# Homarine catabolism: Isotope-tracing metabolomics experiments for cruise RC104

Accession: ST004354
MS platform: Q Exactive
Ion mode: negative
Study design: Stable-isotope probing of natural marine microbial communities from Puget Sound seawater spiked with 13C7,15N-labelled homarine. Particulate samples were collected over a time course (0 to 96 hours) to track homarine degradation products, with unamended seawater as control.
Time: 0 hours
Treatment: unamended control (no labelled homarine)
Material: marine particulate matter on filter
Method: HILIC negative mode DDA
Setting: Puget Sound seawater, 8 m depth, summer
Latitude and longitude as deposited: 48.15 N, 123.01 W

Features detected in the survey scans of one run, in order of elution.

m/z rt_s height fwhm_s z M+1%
186.113 143 1.7e5 5 - -
61.001 143 1.3e5 14 - -
342.239 143 1.1e5 7 - -
242.139 143 1.1e5 7 - -
157.086 143 9.8e4 11 - -
101.059 144 1.0e6 5 1 4
91.021 144 7.3e5 19 - -
229.155 144 2.4e5 7 - -
483.318 144 2.3e5 5 - -
227.140 144 1.8e5 5 1 10
265.129 144 1.6e5 5 - -
199.061 144 1.0e5 7 - -
171.113 144 1.0e5 5 - -
341.208 144 1.0e5 5 - -
369.250 144 9.4e4 5 - -
61.987 145 4.2e6 5 - -
107.035 145 5.9e5 7 1 3
370.234 145 2.7e5 5 1 20
121.051 145 2.0e5 4 - -
145.051 145 9.8e4 8 - -
148.051 145 9.5e4 8 - -
134.035 145 8.7e4 10 - -
133.051 145 8.7e4 7 - -
131.035 145 8.6e4 7 - -
214.080 147 1.2e5 10 - -
96.959 147 1.1e5 215 - -
116.927 154 5.0e5 46 - -
241.155 155 9.7e4 36 - -
214.081 157 1.3e5 20 - -
61.995 160 1.5e6 6 - -
214.081 166 1.4e5 24 - -
162.959 166 1.3e5 131 - -
121.028 167 1.3e5 41 - -
61.000 167 1.2e5 19 - -
61.987 170 1.1e6 20 - -
61.987 175 9.9e5 12 - -
228.931 178 9.6e4 119 - -
61.001 183 1.2e5 13 - -
214.081 188 1.4e5 13 - -
145.051 190 9.4e4 5 - -
